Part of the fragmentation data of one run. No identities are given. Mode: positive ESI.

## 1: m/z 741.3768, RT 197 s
(68.0747,17%)  (86.0981,19%)
(127.0504,17%)  (141.0622,19%)
(148.0609,17%)  (169.0954,17%)
(181.1056,18%)  (183.1545,34%)
(189.0871,21%)  (226.1151,18%)
(230.1124,21%)  (243.1269,20%)
(303.1382,17%)  (325.1878,32%)
(326.1269,23%)  (333.1918,19%)
(354.1392,17%)  (381.1822,29%)
(391.1736,17%)  (423.2217,29%)
(440.2497,100%)  (441.2520,22%)
(441.2874,31%)  (496.2790,19%)
(499.1794,17%)  (511.2882,21%)
(545.2484,19%)  (571.1906,19%)
(581.2805,18%)  (610.3058,22%)
(626.3121,49%)  (627.3470,18%)
(693.2963,18%)  (724.3581,22%)
(739.3210,19%)  (741.3820,37%)

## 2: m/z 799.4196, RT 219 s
(117.8660,8%)  (199.1827,11%)
(212.1073,8%)  (213.1627,8%)
(214.1162,9%)  (229.1598,11%)
(270.1078,20%)  (272.1249,10%)
(287.0307,8%)  (302.1140,11%)
(325.1885,10%)  (327.2052,11%)
(327.6746,8%)  (341.1794,10%)
(355.1579,8%)  (369.1790,29%)
(370.1762,9%)  (414.1872,8%)
(420.8987,9%)  (423.1993,8%)
(426.2253,7%)  (454.2656,13%)
(471.2598,31%)  (472.2585,13%)
(482.2612,17%)  (500.2650,11%)
(511.2691,11%)  (511.3177,11%)
(539.2829,27%)  (540.2865,11%)
(628.4078,7%)  (629.3109,100%)
(630.3213,41%)  (652.3682,8%)
(653.3611,10%)  (799.4211,47%)

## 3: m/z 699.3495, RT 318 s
(86.0933,5%)  (129.0590,5%)
(141.0739,6%)  (143.1164,4%)
(187.1457,6%)  (202.1298,5%)
(210.0167,7%)  (211.1459,6%)
(226.1119,5%)  (257.2204,4%)
(269.1256,5%)  (291.0620,100%)
(292.0645,21%)  (292.1312,5%)
(292.1855,5%)  (293.1411,5%)
(293.2330,5%)  (300.1562,5%)
(303.1703,5%)  (313.1958,5%)
(325.2459,5%)  (336.1299,5%)
(354.1426,5%)  (375.2086,4%)
(426.7456,5%)  (429.2954,5%)
(431.2802,17%)  (432.2864,9%)
(438.6624,5%)  (440.3586,5%)
(457.2618,5%)  (464.3324,5%)
(497.2223,5%)  (596.2635,6%)
(601.8539,5%)  (697.4455,5%)

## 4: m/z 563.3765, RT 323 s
(86.0952,14%)  (109.1046,11%)
(110.1098,14%)  (135.1175,17%)
(136.0805,13%)  (158.9237,11%)
(159.1117,11%)  (173.0577,11%)
(180.1156,13%)  (198.1367,13%)
(213.1570,11%)  (216.1042,11%)
(218.1018,11%)  (225.1089,11%)
(235.1013,15%)  (250.0471,11%)
(288.1427,13%)  (311.1730,11%)
(320.8480,12%)  (341.0131,12%)
(358.1117,12%)  (373.9854,11%)
(374.9547,11%)  (380.0800,11%)
(386.1693,13%)  (424.2078,11%)
(431.2694,11%)  (444.1714,11%)
(455.9411,11%)  (470.0903,11%)
(475.1681,12%)  (491.8384,11%)
(496.9789,12%)  (511.6744,14%)
(515.2193,11%)  (563.3751,100%)

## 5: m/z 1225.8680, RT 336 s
(110.9287,4%)  (267.9751,4%)
(302.2842,3%)  (342.0921,3%)
(355.2625,21%)  (355.3073,4%)
(356.2662,8%)  (356.3298,4%)
(358.1144,4%)  (372.1567,3%)
(373.2730,49%)  (374.2768,13%)
(375.2856,5%)  (391.2831,16%)
(392.2830,5%)  (412.2026,3%)
(432.7198,3%)  (565.2988,3%)
(573.2288,3%)  (592.2209,3%)
(606.8126,4%)  (697.4405,4%)
(709.3552,3%)  (774.0444,3%)
(781.5582,9%)  (799.5698,28%)
(800.5736,13%)  (801.5611,5%)
(817.4724,3%)  (817.5805,100%)
(817.7024,8%)  (818.5835,75%)
(819.5808,15%)  (820.5703,6%)
(897.5519,3%)  (1126.8363,3%)

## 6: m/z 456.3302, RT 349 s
(85.0276,21%)  (93.0724,15%)
(106.0083,24%)  (109.1004,14%)
(121.1103,17%)  (123.1177,14%)
(133.1051,22%)  (136.1247,17%)
(138.0518,13%)  (144.1053,15%)
(146.1071,18%)  (147.1156,31%)
(149.0411,14%)  (149.1333,26%)
(152.1146,14%)  (156.0799,14%)
(159.1180,16%)  (162.1351,21%)
(171.1282,14%)  (174.0058,16%)
(199.1483,16%)  (201.1253,14%)
(205.1911,18%)  (235.9466,17%)
(264.0887,16%)  (277.2174,26%)
(279.0314,17%)  (285.9371,16%)
(321.1404,16%)  (338.0758,14%)
(346.8010,16%)  (361.2423,18%)
(373.1943,15%)  (381.9896,20%)
(440.2676,16%)  (456.3264,100%)

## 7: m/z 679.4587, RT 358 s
(91.0562,11%)  (137.9558,10%)
(150.0132,14%)  (164.9172,15%)
(209.1190,12%)  (213.1593,13%)
(227.0665,11%)  (263.9494,11%)
(280.0147,16%)  (281.1101,14%)
(307.2300,11%)  (307.3380,10%)
(320.0899,12%)  (328.1167,10%)
(329.1437,14%)  (333.1699,14%)
(340.0115,11%)  (353.0886,11%)
(376.6579,11%)  (380.1302,12%)
(415.2806,11%)  (416.2088,10%)
(436.7038,11%)  (451.2632,12%)
(460.2124,13%)  (466.7043,10%)
(485.0463,11%)  (521.1877,12%)
(551.8546,13%)  (554.2761,12%)
(570.9005,10%)  (602.2150,11%)
(649.3933,15%)  (659.3191,12%)
(677.2842,10%)  (679.4567,100%)

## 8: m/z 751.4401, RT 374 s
(136.0786,8%)  (164.0240,7%)
(176.1524,8%)  (240.1026,6%)
(241.0615,8%)  (248.1654,7%)
(257.1608,6%)  (297.7926,7%)
(335.1259,7%)  (337.2387,6%)
(340.1116,7%)  (341.1719,7%)
(392.9304,7%)  (426.1602,8%)
(436.4934,9%)  (437.1931,100%)
(437.2621,8%)  (438.1995,25%)
(438.2535,12%)  (438.2894,9%)
(444.2523,7%)  (451.1038,7%)
(501.0168,7%)  (510.8085,6%)
(515.3111,7%)  (531.2853,6%)
(537.3784,7%)  (559.2170,7%)
(561.0565,6%)  (569.1133,7%)
(585.2404,6%)  (607.0120,7%)
(625.3428,9%)  (649.2436,7%)
(669.4099,7%)  (733.3357,7%)

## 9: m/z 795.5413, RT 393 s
(86.0951,11%)  (110.0700,14%)
(121.0856,11%)  (143.0806,18%)
(151.1081,14%)  (164.9129,14%)
(175.1084,11%)  (184.0178,10%)
(225.1234,14%)  (256.0769,15%)
(332.1543,14%)  (393.3384,11%)
(394.2812,11%)  (395.2726,13%)
(449.7137,12%)  (474.2101,16%)
(478.3029,15%)  (481.2443,11%)
(495.2999,12%)  (500.2867,21%)
(529.3190,11%)  (532.2409,11%)
(537.4357,12%)  (547.1893,17%)
(553.0265,10%)  (562.2928,11%)
(563.1464,11%)  (568.1341,10%)
(568.2715,10%)  (569.2908,10%)
(680.3286,11%)  (703.1119,13%)
(705.2377,13%)  (708.3716,14%)
(711.6874,12%)  (795.5412,100%)

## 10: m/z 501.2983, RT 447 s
(97.1021,6%)  (103.0493,4%)
(120.9695,3%)  (130.8745,5%)
(145.9942,3%)  (156.0899,4%)
(176.9949,4%)  (195.0070,4%)
(239.9204,4%)  (247.2357,3%)
(277.9433,3%)  (300.1361,3%)
(311.3031,3%)  (327.2859,3%)
(334.9252,4%)  (337.0641,3%)
(341.3049,9%)  (362.1636,3%)
(381.3105,4%)  (402.1962,3%)
(426.3030,3%)  (427.2763,3%)
(442.8281,3%)  (443.2528,15%)
(444.2751,5%)  (457.3774,4%)
(461.2639,100%)  (461.3610,3%)
(462.2679,5%)  (467.3193,3%)
(477.2117,4%)  (477.3073,3%)
(487.2851,5%)  (497.0858,3%)
(498.8291,4%)  (499.1044,3%)

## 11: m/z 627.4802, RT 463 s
(112.0858,12%)  (119.8685,11%)
(141.0907,10%)  (159.0819,10%)
(167.0314,9%)  (175.8172,11%)
(184.0751,10%)  (209.1184,10%)
(213.0529,11%)  (214.9605,12%)
(218.7808,9%)  (242.2756,10%)
(249.1775,9%)  (251.1299,11%)
(271.1125,11%)  (286.2432,10%)
(297.1339,9%)  (301.1427,11%)
(303.0879,12%)  (322.1994,9%)
(323.2171,14%)  (323.2543,56%)
(324.2628,11%)  (325.2343,100%)
(326.2364,36%)  (327.3796,9%)
(329.1480,11%)  (335.2638,11%)
(347.2122,10%)  (355.8213,11%)
(381.2131,13%)  (400.4720,9%)
(452.0578,9%)  (476.7040,9%)
(583.4279,10%)  (593.4722,9%)

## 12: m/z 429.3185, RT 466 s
(126.1446,8%)  (132.1031,4%)
(154.9916,5%)  (158.9514,5%)
(165.0909,17%)  (166.9902,5%)
(173.0892,5%)  (174.1343,4%)
(177.0925,6%)  (181.1229,4%)
(185.0417,4%)  (189.1037,4%)
(189.1665,5%)  (191.0440,6%)
(193.1351,4%)  (199.0305,4%)
(205.1209,5%)  (216.0781,4%)
(237.8925,4%)  (262.2892,4%)
(292.7265,5%)  (301.1356,4%)
(315.2365,4%)  (324.3220,6%)
(327.0774,6%)  (345.1630,4%)
(369.1271,6%)  (371.2575,4%)
(385.2327,5%)  (386.1848,5%)
(401.4749,4%)  (412.2526,4%)
(421.8042,4%)  (427.2927,4%)
(427.4242,4%)  (429.3184,100%)

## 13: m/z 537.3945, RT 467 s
(123.1132,4%)  (133.0643,5%)
(137.1260,4%)  (143.0214,4%)
(145.0253,3%)  (170.1309,4%)
(175.0219,4%)  (176.9885,6%)
(181.0826,4%)  (184.0704,7%)
(184.0937,5%)  (207.0630,5%)
(208.0883,4%)  (209.0932,5%)
(220.1262,4%)  (229.1412,4%)
(233.1486,4%)  (240.1388,4%)
(264.2629,5%)  (279.1739,4%)
(281.1403,3%)  (281.1636,4%)
(340.1949,4%)  (349.2408,4%)
(351.2347,4%)  (352.2488,4%)
(353.2755,5%)  (355.3300,4%)
(369.2108,6%)  (414.2712,4%)
(459.3474,4%)  (460.0932,3%)
(481.2757,4%)  (505.5506,4%)
(534.3149,6%)  (537.3928,100%)

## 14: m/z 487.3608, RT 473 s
(44.9568,9%)  (91.0525,7%)
(95.0872,9%)  (118.0840,7%)
(137.0958,7%)  (145.1045,11%)
(179.0715,9%)  (188.0772,9%)
(193.1213,10%)  (199.1764,7%)
(206.9288,7%)  (209.2688,5%)
(235.0893,7%)  (237.1450,6%)
(237.2216,6%)  (248.9452,11%)
(267.1145,6%)  (280.1615,8%)
(293.1776,8%)  (298.0940,11%)
(309.2092,6%)  (311.1909,26%)
(311.9277,9%)  (312.1840,7%)
(330.2090,7%)  (349.2411,7%)
(351.2537,6%)  (355.2701,8%)
(363.2881,5%)  (364.2966,6%)
(378.3501,7%)  (388.1723,7%)
(403.1815,10%)  (439.2963,8%)
(445.1066,9%)  (487.3610,100%)

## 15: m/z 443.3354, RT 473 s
(93.0704,8%)  (140.0701,11%)
(142.1054,11%)  (146.0999,10%)
(160.0586,11%)  (162.1275,10%)
(165.0538,9%)  (184.1154,10%)
(189.1146,7%)  (198.0865,9%)
(208.1402,7%)  (237.1083,9%)
(243.1767,6%)  (279.1542,7%)
(281.2005,6%)  (283.2376,9%)
(297.2331,9%)  (309.1533,8%)
(313.2843,9%)  (313.3336,6%)
(324.1755,6%)  (324.3186,10%)
(337.1955,9%)  (343.2858,9%)
(357.1497,6%)  (376.8166,7%)
(386.2243,6%)  (399.2238,7%)
(403.1775,9%)  (426.3399,10%)
(441.2859,10%)  (441.3694,7%)
(443.3326,100%)

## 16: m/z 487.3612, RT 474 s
(135.0553,8%)  (147.1157,7%)
(159.1145,4%)  (184.1128,5%)
(191.0661,7%)  (193.0827,9%)
(205.1997,7%)  (207.1406,8%)
(211.1018,7%)  (229.1355,6%)
(230.1356,7%)  (265.1397,7%)
(285.0639,5%)  (311.1875,6%)
(324.2866,6%)  (329.2021,8%)
(347.2196,6%)  (351.2620,6%)
(352.2643,6%)  (363.2891,4%)
(366.1240,5%)  (367.1898,6%)
(367.2279,6%)  (400.2772,5%)
(400.3806,7%)  (417.8293,5%)
(427.3381,8%)  (431.3582,4%)
(443.2593,6%)  (445.4005,8%)
(453.3351,4%)  (463.0236,4%)
(481.1587,4%)  (485.0341,6%)
(487.3607,100%)

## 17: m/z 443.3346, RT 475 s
(98.9897,10%)  (120.9220,7%)
(134.9814,6%)  (138.1360,7%)
(165.0616,6%)  (168.1689,6%)
(183.0732,7%)  (185.1311,6%)
(194.1144,7%)  (197.1561,9%)
(201.1705,10%)  (205.1513,10%)
(211.1036,10%)  (211.1393,8%)
(222.0685,6%)  (227.1509,10%)
(237.0533,5%)  (242.0281,10%)
(257.7218,8%)  (262.1155,9%)
(266.0922,6%)  (273.1457,9%)
(279.1477,7%)  (317.9779,5%)
(323.1778,6%)  (326.1579,5%)
(379.2517,6%)  (385.1705,8%)
(397.2801,5%)  (400.2334,6%)
(415.2814,9%)  (417.2363,6%)
(441.2276,7%)  (441.2944,6%)
(441.5200,7%)  (443.3322,100%)

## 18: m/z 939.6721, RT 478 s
(187.0562,4%)  (203.1374,4%)
(243.1549,4%)  (245.1303,5%)
(315.1941,5%)  (319.0597,4%)
(353.9710,4%)  (363.1098,3%)
(376.2340,4%)  (395.1510,4%)
(410.6879,4%)  (418.9999,5%)
(421.2385,5%)  (421.2939,4%)
(422.2385,4%)  (424.7774,4%)
(425.1606,5%)  (425.2657,15%)
(426.2664,6%)  (428.3327,3%)
(430.2768,4%)  (522.4324,4%)
(527.3595,5%)  (535.1583,4%)
(537.3941,100%)  (538.2618,4%)
(538.3967,44%)  (538.5343,5%)
(539.1994,4%)  (539.3994,11%)
(539.7112,4%)  (540.2084,4%)
(540.7130,4%)  (541.2152,6%)
(775.9397,4%)  (856.3746,4%)

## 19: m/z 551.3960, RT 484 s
(95.0891,17%)  (98.9798,15%)
(107.0917,16%)  (109.1213,16%)
(112.0268,18%)  (133.0988,16%)
(137.1261,13%)  (197.1029,16%)
(201.0914,17%)  (206.1242,36%)
(207.1290,17%)  (243.1395,55%)
(244.1572,17%)  (263.0366,20%)
(263.2333,16%)  (288.1328,16%)
(288.9872,15%)  (308.1544,27%)
(309.1183,14%)  (311.2490,16%)
(320.1985,14%)  (357.2257,14%)
(359.2716,15%)  (362.2452,15%)
(374.2577,100%)  (374.7621,57%)
(375.2649,27%)  (375.7600,13%)
(376.7670,17%)  (412.2162,14%)
(463.2500,17%)  (473.3936,15%)
(488.8149,16%)  (505.3276,17%)
(548.3189,35%)  (549.2969,17%)

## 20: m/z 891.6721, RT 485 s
(377.2642,4%)  (401.2744,3%)
(509.1759,2%)  (515.2593,3%)
(535.2963,2%)  (537.3946,100%)
(538.3969,38%)  (539.3951,12%)
(539.4594,2%)

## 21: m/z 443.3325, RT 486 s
(90.0536,19%)  (90.9765,11%)
(111.0797,9%)  (120.9895,10%)
(123.0403,14%)  (132.1028,10%)
(135.1174,11%)  (151.0790,11%)
(155.0111,11%)  (164.0820,9%)
(166.0997,14%)  (167.0312,13%)
(175.1480,11%)  (177.0896,9%)
(180.1368,11%)  (181.1253,15%)
(185.1334,16%)  (191.0079,10%)
(215.1787,13%)  (254.2545,11%)
(276.2552,15%)  (285.2580,12%)
(293.0016,13%)  (327.0768,9%)
(327.3105,12%)  (328.1310,10%)
(338.1373,12%)  (341.1927,9%)
(350.2702,10%)  (359.3351,9%)
(361.3085,13%)  (377.2731,18%)
(395.2453,14%)  (404.1792,12%)
(440.3210,10%)  (443.3323,100%)

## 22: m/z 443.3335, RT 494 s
(81.0922,5%)  (87.0551,14%)
(91.0524,14%)  (93.0684,7%)
(97.1000,10%)  (103.9005,9%)
(107.0907,17%)  (109.1058,17%)
(117.8917,10%)  (119.0469,16%)
(123.0467,20%)  (133.9692,10%)
(134.9558,9%)  (136.0755,38%)
(147.0454,21%)  (164.9311,8%)
(165.0550,23%)  (166.0537,11%)
(182.0801,27%)  (189.1581,9%)
(199.0723,12%)  (259.1274,9%)
(265.2526,7%)  (279.1938,9%)
(289.1423,8%)  (315.2927,11%)
(339.3228,6%)  (353.1298,8%)
(359.8366,9%)  (371.1728,6%)
(377.2716,7%)  (399.2431,8%)
(437.3730,6%)  (441.2724,8%)
(441.3062,10%)  (443.3330,100%)

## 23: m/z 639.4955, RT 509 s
(105.0689,13%)  (149.0604,12%)
(173.0787,11%)  (183.9185,11%)
(184.0695,10%)  (193.0880,12%)
(197.0777,10%)  (199.1538,12%)
(203.0297,14%)  (225.1597,13%)
(229.0450,11%)  (239.2372,13%)
(269.2205,13%)  (283.2709,14%)
(299.1896,11%)  (303.2468,11%)
(305.2440,11%)  (307.1807,10%)
(307.2225,38%)  (307.2555,19%)
(308.2344,12%)  (309.1243,14%)
(309.2126,11%)  (309.2405,20%)
(311.1527,11%)  (313.2138,10%)
(313.2790,19%)  (326.1683,12%)
(353.2658,35%)  (359.2639,14%)
(362.2656,11%)  (491.4067,12%)
(539.3926,11%)  (625.0331,11%)
(637.4000,25%)  (639.4980,100%)

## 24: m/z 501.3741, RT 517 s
(137.0605,8%)  (140.0649,8%)
(142.9418,7%)  (151.0738,8%)
(152.8848,7%)  (167.0641,9%)
(169.0872,8%)  (174.9899,9%)
(197.0744,5%)  (207.0768,9%)
(208.1194,11%)  (221.0498,4%)
(221.1059,5%)  (229.1075,8%)
(239.0613,7%)  (259.2068,8%)
(260.0492,5%)  (264.2623,8%)
(335.2588,7%)  (339.2232,7%)
(348.6978,8%)  (357.2387,7%)
(357.2838,6%)  (399.2303,6%)
(422.2888,6%)  (433.3364,8%)
(457.2766,6%)  (461.1672,6%)
(473.3877,8%)  (476.9279,7%)
(499.3247,5%)  (499.4047,8%)
(499.4447,5%)  (499.5691,4%)
(499.8312,7%)  (501.3757,100%)

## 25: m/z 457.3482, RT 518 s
(108.0935,6%)  (116.0704,7%)
(121.0987,6%)  (122.1026,7%)
(149.0916,6%)  (151.1105,6%)
(155.0010,8%)  (158.0251,7%)
(182.1458,5%)  (197.1359,5%)
(199.1056,5%)  (201.1247,7%)
(207.0982,6%)  (209.1934,5%)
(231.0857,6%)  (233.8346,7%)
(237.1382,6%)  (239.2274,6%)
(243.0055,5%)  (260.2449,6%)
(281.1397,12%)  (290.0247,5%)
(305.1946,7%)  (337.2200,5%)
(345.2026,5%)  (348.1747,6%)
(349.1249,5%)  (359.3045,5%)
(383.3221,5%)  (385.1535,6%)
(397.3303,6%)  (421.4316,5%)
(423.2659,6%)  (429.3319,6%)
(455.2104,5%)  (457.3493,100%)

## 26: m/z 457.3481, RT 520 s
(107.0852,12%)  (110.1013,10%)
(111.0818,10%)  (121.1010,18%)
(123.1175,14%)  (135.0735,11%)
(135.1189,13%)  (137.1328,11%)
(139.0412,12%)  (155.1596,12%)
(157.1568,11%)  (163.1234,8%)
(167.0515,10%)  (177.1609,10%)
(179.1429,11%)  (189.0951,8%)
(191.1782,11%)  (193.0849,13%)
(201.1756,8%)  (203.1087,13%)
(247.2460,9%)  (265.2496,10%)
(268.2294,9%)  (276.0965,8%)
(301.1350,8%)  (301.2557,11%)
(301.3006,9%)  (309.1352,8%)
(326.3114,8%)  (327.1162,14%)
(339.2845,14%)  (341.2990,9%)
(343.1966,10%)  (375.3085,10%)
(392.2710,10%)  (457.3515,100%)

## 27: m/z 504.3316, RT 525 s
(132.9866,16%)  (143.0883,14%)
(150.1305,12%)  (161.0638,15%)
(164.1207,14%)  (179.0690,25%)
(181.1213,20%)  (182.1251,17%)
(193.0525,21%)  (195.0656,15%)
(197.0721,15%)  (197.0826,13%)
(203.0301,11%)  (207.0979,14%)
(207.1350,14%)  (208.1318,16%)
(225.1034,16%)  (236.1507,11%)
(240.9780,13%)  (249.1369,11%)
(265.2533,11%)  (289.1228,19%)
(321.1194,17%)  (330.2094,15%)
(332.1774,26%)  (332.2245,12%)
(363.2430,11%)  (385.8733,11%)
(390.1688,16%)  (392.2031,39%)
(392.2605,11%)  (405.1882,12%)
(461.1652,16%)  (501.3517,11%)
(501.3798,31%)  (504.3329,100%)

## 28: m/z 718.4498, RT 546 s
(98.9184,11%)  (104.0465,11%)
(124.9988,10%)  (147.1180,10%)
(174.0660,11%)  (184.0729,100%)
(200.1256,11%)  (206.1032,10%)
(207.0803,10%)  (207.1290,10%)
(214.0782,11%)  (229.2045,12%)
(244.1633,12%)  (316.1477,11%)
(334.1604,10%)  (349.2632,11%)
(371.1834,12%)  (378.1798,10%)
(389.3283,10%)  (391.3116,13%)
(403.1375,10%)  (405.3342,12%)
(419.2849,15%)  (477.2028,10%)
(546.3022,16%)  (548.3118,10%)
(549.1593,10%)  (573.4850,10%)
(577.1258,10%)  (606.3265,15%)
(658.4389,20%)  (659.4795,11%)
(662.4268,10%)  (715.4527,14%)
(716.4420,18%)  (718.4563,82%)

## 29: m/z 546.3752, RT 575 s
(99.0448,10%)  (121.9183,9%)
(128.0740,11%)  (132.1028,9%)
(135.0873,10%)  (138.0632,10%)
(165.0588,20%)  (165.0943,9%)
(174.0657,10%)  (179.1057,9%)
(181.0835,12%)  (183.0651,19%)
(184.0826,9%)  (185.0805,9%)
(192.1414,10%)  (207.0685,11%)
(225.0758,9%)  (243.0875,13%)
(265.1501,10%)  (279.8980,10%)
(280.0344,9%)  (305.1844,9%)
(313.1781,9%)  (349.2366,10%)
(377.1901,9%)  (383.1084,11%)
(388.2772,9%)  (432.2340,29%)
(434.2472,29%)  (435.2483,13%)
(437.2160,9%)  (489.3179,17%)
(543.4225,27%)  (544.3582,25%)
(544.4344,10%)  (546.3758,100%)

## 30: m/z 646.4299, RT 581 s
(130.1046,7%)  (135.0829,7%)
(152.1046,8%)  (159.0817,10%)
(160.0912,7%)  (178.0434,7%)
(205.0925,7%)  (207.1375,8%)
(234.1515,21%)  (241.1069,12%)
(251.0912,7%)  (262.1377,12%)
(267.0916,7%)  (278.1393,10%)
(280.1530,18%)  (283.1127,10%)
(285.1005,7%)  (349.2780,8%)
(351.2237,8%)  (360.1866,7%)
(391.2120,7%)  (412.2847,8%)
(422.1825,9%)  (474.2789,17%)
(474.3601,8%)  (475.2834,15%)
(475.3503,9%)  (534.3064,12%)
(537.2543,7%)  (568.4305,9%)
(586.4008,28%)  (587.4130,12%)
(588.3977,10%)  (589.3630,9%)
(644.4059,18%)  (646.4301,100%)

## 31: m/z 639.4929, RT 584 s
(88.0465,10%)  (107.9697,9%)
(122.0150,8%)  (184.9658,9%)
(212.1193,8%)  (216.8734,8%)
(223.0942,9%)  (234.1476,20%)
(235.1325,8%)  (235.1553,15%)
(244.1662,10%)  (252.8714,9%)
(266.1869,8%)  (280.1573,12%)
(289.1971,11%)  (311.3167,8%)
(322.1642,13%)  (322.7914,9%)
(327.2496,8%)  (334.2121,8%)
(362.2842,10%)  (397.1923,8%)
(427.1689,8%)  (452.3106,9%)
(463.0185,8%)  (466.3437,10%)
(476.3213,9%)  (477.3213,16%)
(478.3220,10%)  (533.3705,8%)
(567.2776,8%)  (597.4586,9%)
(598.3942,9%)  (637.3862,17%)
(637.4789,8%)  (639.4918,100%)

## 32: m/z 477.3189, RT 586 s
(86.1045,12%)  (107.0485,16%)
(124.0856,12%)  (125.0597,13%)
(130.0955,16%)  (133.1056,14%)
(153.0558,30%)  (171.0631,13%)
(197.0833,38%)  (243.1951,11%)
(249.1427,13%)  (251.0509,11%)
(253.0759,20%)  (254.0868,16%)
(260.1012,16%)  (271.2104,11%)
(280.9237,10%)  (291.0826,13%)
(304.1752,11%)  (307.1501,12%)
(349.8058,11%)  (355.2249,11%)
(365.1911,51%)  (365.2303,12%)
(366.2027,10%)  (367.2008,10%)
(392.3897,10%)  (395.2102,11%)
(401.1561,11%)  (429.3700,11%)
(468.9878,11%)  (475.2246,11%)
(475.3152,13%)  (475.3416,22%)
(475.3743,20%)  (477.3149,100%)

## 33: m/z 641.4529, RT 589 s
(109.0964,13%)  (122.8928,15%)
(145.1021,13%)  (171.0683,13%)
(177.1112,20%)  (205.1715,17%)
(234.1582,14%)  (244.1342,13%)
(245.1148,12%)  (262.1426,19%)
(278.1365,36%)  (280.1557,23%)
(289.1924,18%)  (296.1397,12%)
(297.1440,12%)  (298.1637,16%)
(299.7264,17%)  (302.2025,14%)
(317.1826,34%)  (335.1882,27%)
(365.1947,19%)  (388.2349,16%)
(408.2746,19%)  (415.2893,13%)
(465.2845,13%)  (469.3122,16%)
(472.2618,19%)  (474.2936,13%)
(477.3210,100%)  (478.3246,27%)
(529.3433,12%)  (560.4058,14%)
(586.4117,13%)  (639.4159,16%)
(639.5004,33%)  (641.4531,47%)

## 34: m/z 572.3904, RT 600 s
(137.0769,14%)  (151.0715,14%)
(171.1017,16%)  (177.0736,17%)
(195.0593,15%)  (202.1198,15%)
(227.1262,14%)  (239.1260,17%)
(247.1070,16%)  (248.1266,20%)
(249.1328,20%)  (249.1548,15%)
(266.1363,22%)  (300.3110,17%)
(310.1704,24%)  (311.7759,16%)
(316.1859,15%)  (317.1728,14%)
(324.2605,18%)  (331.2314,19%)
(332.2376,14%)  (348.1451,17%)
(350.1695,14%)  (371.1664,18%)
(374.1539,17%)  (377.2435,23%)
(379.1731,14%)  (399.3122,15%)
(401.2708,14%)  (431.3899,14%)
(460.2738,27%)  (461.2903,16%)
(462.2916,19%)  (512.3720,20%)
(549.6053,14%)  (572.3964,100%)

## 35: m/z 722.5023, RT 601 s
(99.0824,6%)  (184.0809,14%)
(186.0811,5%)  (197.0829,6%)
(203.1483,5%)  (215.1610,5%)
(219.0977,6%)  (221.1652,6%)
(259.0886,5%)  (343.2849,6%)
(344.8298,6%)  (359.2613,6%)
(458.3289,6%)  (475.1067,5%)
(495.2673,20%)  (496.2645,5%)
(527.3544,5%)  (547.3754,6%)
(551.3242,14%)  (551.3730,6%)
(555.3477,5%)  (578.5330,6%)
(578.6776,7%)  (585.1751,6%)
(603.5418,5%)  (607.3862,12%)
(608.3860,9%)  (663.4460,6%)
(664.4587,6%)  (684.1241,6%)
(685.1591,6%)  (685.4332,100%)
(686.4350,12%)  (686.8825,6%)
(718.8167,5%)  (719.4884,6%)

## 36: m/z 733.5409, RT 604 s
(93.0740,13%)  (94.9378,13%)
(102.0988,9%)  (115.0810,10%)
(117.0900,10%)  (132.1004,12%)
(132.9861,12%)  (166.1304,21%)
(184.0740,89%)  (185.0783,13%)
(191.8990,15%)  (210.0454,10%)
(220.9997,12%)  (277.9094,10%)
(279.1602,12%)  (324.0709,13%)
(329.2191,10%)  (337.1508,9%)
(365.1688,9%)  (371.0230,12%)
(372.1764,11%)  (394.3050,9%)
(405.2387,14%)  (437.1895,11%)
(449.2376,10%)  (450.2493,13%)
(457.3337,13%)  (460.2674,14%)
(545.1593,12%)  (561.3601,11%)
(567.1965,10%)  (573.3771,10%)
(575.5021,9%)  (589.5428,13%)
(731.5424,12%)  (733.5419,100%)

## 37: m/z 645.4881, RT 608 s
(107.0846,10%)  (123.9330,12%)
(167.0416,12%)  (175.1378,12%)
(181.9505,15%)  (185.1499,13%)
(214.1451,12%)  (216.0694,11%)
(235.1491,13%)  (263.1247,13%)
(264.2664,11%)  (284.8155,9%)
(295.1428,11%)  (299.1451,12%)
(324.1360,12%)  (340.7748,14%)
(344.2698,11%)  (361.2940,11%)
(365.1507,14%)  (365.1849,10%)
(377.2643,12%)  (378.9535,10%)
(390.0230,14%)  (431.3208,12%)
(448.3796,11%)  (533.3389,10%)
(538.3684,11%)  (565.2869,11%)
(585.4412,10%)  (588.5331,11%)
(595.4688,10%)  (597.5418,12%)
(617.8925,10%)  (627.8892,11%)
(643.4960,13%)  (645.4915,100%)

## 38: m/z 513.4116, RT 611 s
(107.9677,2%)  (143.0689,2%)
(162.0463,2%)  (175.0350,2%)
(182.8927,2%)  (184.8901,2%)
(185.0469,2%)  (197.0106,2%)
(205.1054,2%)  (223.7806,3%)
(230.2589,2%)  (239.1694,2%)
(242.1885,2%)  (255.1175,3%)
(256.2567,2%)  (261.2500,2%)
(269.1420,2%)  (273.7993,2%)
(283.2684,3%)  (289.0950,2%)
(289.7875,2%)  (318.7896,2%)
(331.0037,2%)  (336.7973,2%)
(347.1745,2%)  (358.2019,2%)
(403.2089,2%)  (406.7893,2%)
(431.4400,2%)  (448.4043,2%)
(462.4455,2%)  (466.2578,2%)
(471.0863,3%)  (511.2218,2%)
(511.4270,2%)  (513.4124,100%)

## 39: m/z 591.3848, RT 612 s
(95.0832,16%)  (121.0595,13%)
(139.1281,15%)  (147.0444,13%)
(150.1301,18%)  (165.0555,31%)
(167.0645,13%)  (177.1188,12%)
(180.1289,16%)  (195.8711,15%)
(206.0973,12%)  (213.0746,22%)
(242.9378,12%)  (265.1587,12%)
(267.1239,17%)  (285.1406,13%)
(309.1110,12%)  (309.1354,15%)
(309.3283,41%)  (310.3090,56%)
(311.3120,23%)  (323.1772,12%)
(327.3414,35%)  (386.2825,12%)
(419.2390,17%)  (468.9100,20%)
(479.2567,27%)  (481.2803,19%)
(531.3731,27%)  (532.3359,12%)
(533.3796,18%)  (544.3527,14%)
(588.3829,16%)  (589.4174,18%)
(589.4998,15%)  (591.3839,100%)

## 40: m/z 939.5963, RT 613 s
(203.1262,4%)  (219.1751,4%)
(220.1766,3%)  (267.1178,3%)
(278.1986,3%)  (279.0646,3%)
(300.7840,4%)  (415.1629,3%)
(471.2376,7%)  (527.3045,10%)
(528.2991,16%)  (565.2313,3%)
(581.2358,6%)  (582.2450,4%)
(583.3783,4%)  (584.3597,3%)
(610.3018,4%)  (620.2882,3%)
(621.3069,3%)  (637.3071,5%)
(638.3086,9%)  (661.3963,3%)
(676.3351,3%)  (678.3618,3%)
(694.3679,7%)  (695.3583,4%)
(731.5591,4%)  (749.4197,3%)
(751.4460,3%)  (789.4950,3%)
(806.5698,4%)  (850.3476,3%)
(910.8254,4%)  (935.6372,5%)
(936.6376,4%)  (939.5950,100%)

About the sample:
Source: Mus musculus
Mass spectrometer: maXis
Run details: health: healthy; genotype: specific pathogen free; extract: ethanol-water (9:1); method: extraction ethanol-water (9:1); C18 positive ESI; sex: female
Data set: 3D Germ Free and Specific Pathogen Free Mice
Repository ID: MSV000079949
